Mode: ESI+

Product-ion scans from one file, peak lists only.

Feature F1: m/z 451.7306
- above 20% of base peak: 84.081	86.097
- 5-20%: 57.071	60.046	91.055	112.079	113.108	129.103	136.077	141.103
- below 5%: 69.071	85.038	87.055	116.072	133.087

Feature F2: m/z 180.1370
- above 20% of base peak: 72.081	84.045	84.081
- 5-20%: 57.071	60.046	69.071	91.055	112.080	113.108	116.071	136.077	141.103
- below 5%: 87.056

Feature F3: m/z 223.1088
- above 20% of base peak: 72.081	84.081	120.082	129.103
- 5-20%: 57.071	69.071	91.055	112.080	113.108	133.088	141.103
- below 5%: 87.055	130.086

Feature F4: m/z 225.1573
- above 20% of base peak: 84.081	120.081	129.103
- 5-20%: 57.071	60.046	85.038	91.055	112.080	113.108	136.077	141.103
- below 5%: 85.084	87.056

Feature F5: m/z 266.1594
- above 20% of base peak: 84.081	84.960	86.097
- 5-20%: 57.071	112.080	113.108	129.103	141.103
- below 5%: 89.061	130.066	133.088

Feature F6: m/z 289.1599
- above 20% of base peak: 70.066	84.082
- 5-20%: 110.072
- below 5%: 72.082	85.084	130.088

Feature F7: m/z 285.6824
- above 20% of base peak: 84.081	120.082	129.103
- 5-20%: 57.071	60.046	85.038	91.055	112.080	113.108	133.088	136.077	141.103
- below 5%: 87.055	130.086

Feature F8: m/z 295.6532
- above 20% of base peak: 84.081	86.097
- 5-20%: 57.071	60.046	91.055	112.080	113.108	129.103	136.077	141.103
- below 5%: 69.071	85.038	87.056	133.088

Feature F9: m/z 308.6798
- above 20% of base peak: 84.081	86.097	129.103
- 5-20%: 112.080	113.108	136.077	141.103
- below 5%: 57.071	116.072	133.088

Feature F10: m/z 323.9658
- above 20% of base peak: 70.066	72.081	84.081	84.960	86.097
- 5-20%: 57.071	84.045	91.055	112.080	113.108	120.081	129.103	136.077	141.103
- below 5%: 69.071	87.056	116.071	133.088

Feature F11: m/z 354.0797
- above 20% of base peak: 70.066	72.081	84.081	84.960	86.097	129.103
- 5-20%: 60.046	84.045	91.055	112.080	113.108	120.082	136.077	141.103
- below 5%: 57.071	69.071	116.072	130.086

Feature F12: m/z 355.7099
- above 20% of base peak: 84.081	129.103
- 5-20%: 57.071	60.046	91.055	112.080	113.108	133.088	141.103
- below 5%: 87.056	130.053	130.085

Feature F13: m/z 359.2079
- above 20% of base peak: 84.045	84.960	129.068
- 5-20%: 57.071	60.046	91.055	112.080	113.072	120.081	133.088	136.077	141.103
- below 5%: 130.053

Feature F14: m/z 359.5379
- above 20% of base peak: 70.066	72.081	84.081	84.960	86.097	129.103
- 5-20%: 60.046	84.045	91.055	110.072	112.080	113.108	120.082	136.077	141.103
- below 5%: 57.071	69.071	89.061

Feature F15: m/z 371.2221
- above 20% of base peak: 84.045	129.103
- 5-20%: 112.080	113.072	141.103

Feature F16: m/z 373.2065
- above 20% of base peak: 84.045	129.068
- 5-20%: 57.071	60.046	112.080	113.072	130.053	133.088	136.077	141.103
- below 5%: 87.056

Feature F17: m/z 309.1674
- above 20% of base peak: 74.061	130.088	147.115

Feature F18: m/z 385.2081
- above 20% of base peak: 84.045	84.960	129.103
- 5-20%: 57.071	60.046	91.055	112.080	113.072	133.088	136.077	141.103
- below 5%: 87.055	130.054

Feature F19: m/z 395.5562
- above 20% of base peak: 70.066	72.081	84.081	84.960	86.097	129.103
- 5-20%: 84.045	91.055	110.072	112.080	113.108	120.082	136.077	141.103
- below 5%: 57.071	69.071	89.061	116.072

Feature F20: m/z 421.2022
- above 20% of base peak: 84.081	129.103
- 5-20%: 57.071	60.046	84.045	112.080	113.108	141.103
- below 5%: 87.055

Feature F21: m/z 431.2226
- above 20% of base peak: 70.066	84.081	86.097	129.103
- 5-20%: 69.071	84.045	112.080	113.108	136.077	141.103
- below 5%: 57.071	74.061	116.072	130.054	133.088

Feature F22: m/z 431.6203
- above 20% of base peak: 70.066	72.081	84.081	84.960	86.097	129.103
- 5-20%: 110.072	120.082
- below 5%: 57.071	69.071	74.061	89.061	102.055	116.072	130.086	133.088

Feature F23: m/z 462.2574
- above 20% of base peak: 70.066	72.081	84.045	84.960	86.061
- 5-20%: 69.071	87.055	91.055	110.072	113.072	120.082	129.103	136.077	141.103
- below 5%: 57.071	89.061	112.080	130.054

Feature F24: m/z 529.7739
- above 20% of base peak: 70.066	72.081	84.081	84.960	86.097
- 5-20%: 57.071	60.046	84.045	91.055	112.080	113.108	120.081	129.103	136.077	141.103
- below 5%: 69.071	87.056	89.061

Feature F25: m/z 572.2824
- above 20% of base peak: 72.081	84.081	86.097
- 5-20%: 57.071	60.046	84.045	91.055	112.080	113.108	129.103	136.077	141.103
- below 5%: 69.071	74.061	87.056	116.071	133.088

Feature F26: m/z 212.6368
- above 20% of base peak: 70.066	72.081	84.081	84.960	86.097	129.103
- 5-20%: 84.045	89.061	110.072	120.082	141.104
- below 5%: 57.071	60.046	91.055	113.108	116.072	133.087	136.077

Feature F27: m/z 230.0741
- above 20% of base peak: 70.066	72.081	84.960	129.103
- 5-20%: 133.087
- below 5%: 88.040	102.129	130.087

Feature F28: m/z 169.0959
- above 20% of base peak: 90.977	158.965

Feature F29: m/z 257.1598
- above 20% of base peak: 113.108	129.103
- 5-20%: 85.084	87.055
- below 5%: 131.080	147.112

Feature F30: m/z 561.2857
- above 20% of base peak: 70.066	72.081	84.960	129.103
- 5-20%: 133.087
- below 5%: 88.040	102.129	130.087

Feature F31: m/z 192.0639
- above 20% of base peak: 72.081	84.081	129.103
- 5-20%: 57.071	102.056	133.087
- below 5%: 87.055

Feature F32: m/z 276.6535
- above 20% of base peak: 84.960
- 5-20%: 102.056

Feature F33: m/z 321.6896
- above 20% of base peak: 84.960	129.103
- 5-20%: 88.040	102.056	133.087
- below 5%: 102.128	130.085

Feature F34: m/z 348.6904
- above 20% of base peak: 102.056	110.072
- 5-20%: 86.061	98.061	131.077	183.149
- below 5%: 215.139	283.264

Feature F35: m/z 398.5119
- above 20% of base peak: 70.066	72.081	84.081	84.960	86.097
- 5-20%: 57.071	89.060	110.072	129.103
- below 5%: 116.071	133.087	136.077

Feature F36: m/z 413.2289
- above 20% of base peak: 70.066	84.081	84.960	86.097
- 5-20%: 57.071	84.045	110.072	129.103
- below 5%: 102.056	133.087

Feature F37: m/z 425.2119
- above 20% of base peak: 91.055	102.056	130.054	132.102	143.119
- 5-20%: 115.087	127.088	187.111
- below 5%: 159.091

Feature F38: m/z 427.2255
- above 20% of base peak: 84.960
- 5-20%: 88.040	102.056

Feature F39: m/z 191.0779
- above 20% of base peak: 90.977	158.965
- 5-20%: 106.951	191.078

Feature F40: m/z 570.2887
- above 20% of base peak: 88.040	131.077	147.079	187.111	283.264
- 5-20%: 175.114	197.128	215.139

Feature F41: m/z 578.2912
- above 20% of base peak: 72.081	129.103
- 5-20%: 102.056	133.087
- below 5%: 86.061

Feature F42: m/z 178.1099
- above 20% of base peak: 70.066	72.081	84.961	86.097
- 5-20%: 89.061	110.072	129.103
- below 5%: 57.071	102.056	133.087

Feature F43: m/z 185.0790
- above 20% of base peak: 70.066	72.081	84.081	84.960	86.097
- 5-20%: 74.061	89.061	129.103
- below 5%: 57.071	102.056	133.087

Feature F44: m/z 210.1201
- above 20% of base peak: 70.066	72.081	84.081	84.960	86.097
- 5-20%: 89.061	110.072	120.082	129.103
- below 5%: 57.071	84.045	102.056	116.071	133.087

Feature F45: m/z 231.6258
- above 20% of base peak: 70.066	72.081	84.961	86.097
- 5-20%: 89.061	129.103
- below 5%: 57.071	102.056	133.087

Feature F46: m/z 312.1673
- above 20% of base peak: 74.061	84.960
- 5-20%: 102.056
- below 5%: 56.050

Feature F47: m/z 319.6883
- above 20% of base peak: 72.081	84.081	129.103
- 5-20%: 57.071	60.046	84.045	102.056	112.086	120.082	133.087	136.077
- below 5%: 87.054	141.103

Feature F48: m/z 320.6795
- above 20% of base peak: 72.081	84.081
- 5-20%: 57.071	60.046	102.056	112.086
- below 5%: 87.054	141.103

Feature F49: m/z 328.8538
- above 20% of base peak: 72.081	84.082	84.961	86.097
- 5-20%: 89.061	129.103
- below 5%: 57.071	102.056	133.087

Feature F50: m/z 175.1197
- above 20% of base peak: 90.977	158.965
- 5-20%: 106.951

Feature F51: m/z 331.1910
- above 20% of base peak: 110.072	133.087
- 5-20%: 101.072	156.078
- below 5%: 215.140

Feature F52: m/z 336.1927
- above 20% of base peak: 102.056	110.072
- 5-20%: 56.050	127.058	131.080
- below 5%: 215.140

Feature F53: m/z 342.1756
- above 20% of base peak: 86.061

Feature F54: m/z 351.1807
- above 20% of base peak: 86.097
- 5-20%: 74.061	129.103
- below 5%: 57.071	102.056	133.087

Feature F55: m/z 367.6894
- above 20% of base peak: 84.961	110.072
- 5-20%: 102.056

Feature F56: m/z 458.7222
- above 20% of base peak: 72.081	84.081	129.103
- 5-20%: 57.071	60.046	102.056	112.086
- below 5%: 87.054

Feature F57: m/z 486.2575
- above 20% of base peak: 69.071

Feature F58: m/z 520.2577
- above 20% of base peak: 70.066	72.081	86.097
- 5-20%: 89.061
- below 5%: 57.071	116.071

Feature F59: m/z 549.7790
- above 20% of base peak: 70.066	72.081	84.081	84.960	86.097
- 5-20%: 89.061	120.082	129.103
- below 5%: 57.071	84.045	102.056	116.071	133.087

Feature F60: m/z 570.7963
- above 20% of base peak: 70.066	72.081	84.961	86.097
- 5-20%: 89.061	110.072	129.103
- below 5%: 57.071	102.056	133.087

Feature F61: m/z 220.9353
- above 20% of base peak: 84.082	84.960	191.078
- 5-20%: 64.979	70.066	177.062	192.081

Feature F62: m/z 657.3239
- above 20% of base peak: 70.066	72.081	84.082	84.961	86.097
- 5-20%: 84.045	89.061	120.082	129.103
- below 5%: 57.071	102.056	133.087	136.077

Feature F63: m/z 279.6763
- above 20% of base peak: 74.061	102.056	110.072
- 5-20%: 56.050	86.061	141.104
- below 5%: 127.086

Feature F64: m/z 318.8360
- above 20% of base peak: 70.066	72.081	84.081	84.960	86.097
- 5-20%: 74.061	89.060	110.072	120.082	129.103
- below 5%: 57.070	84.045	102.056	133.087

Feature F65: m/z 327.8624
- above 20% of base peak: 72.081	74.061	84.960	129.103
- 5-20%: 56.050	89.060	102.056	133.087	156.078
- below 5%: 87.054	102.128

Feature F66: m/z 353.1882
- above 20% of base peak: 70.066	84.081	84.960	86.097
- 5-20%: 74.061	89.060	129.103
- below 5%: 57.070	102.056	133.087

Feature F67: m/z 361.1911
- above 20% of base peak: 84.960	110.072	129.068
- 5-20%: 56.050	102.056	130.054	152.072
- below 5%: 156.078

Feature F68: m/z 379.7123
- above 20% of base peak: 74.061	84.960	110.072
- 5-20%: 56.050	89.060	102.056	133.087
- below 5%: 102.128	156.078

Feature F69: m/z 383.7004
- above 20% of base peak: 72.081	74.061	84.081	84.960	129.103
- 5-20%: 56.050	57.070	89.060	102.056	133.087	156.078
- below 5%: 87.054

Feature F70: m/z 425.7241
- above 20% of base peak: 74.061	84.960	110.072
- 5-20%: 56.050	89.060	102.056
- below 5%: 102.128	132.102	156.078

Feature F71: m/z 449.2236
- above 20% of base peak: 74.061	102.056	110.072
- 5-20%: 56.050	101.072	132.102	156.078
- below 5%: 127.086	283.265

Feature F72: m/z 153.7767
- above 20% of base peak: 84.960
- 5-20%: 89.060	97.970
- below 5%: 57.071	102.129	129.103	133.087

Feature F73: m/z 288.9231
- above 20% of base peak: 191.078	288.925
- 5-20%: 64.979	177.062	192.081	200.954

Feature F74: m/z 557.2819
- above 20% of base peak: 70.066	86.097
- 5-20%: 74.061	110.072
- below 5%: 98.061
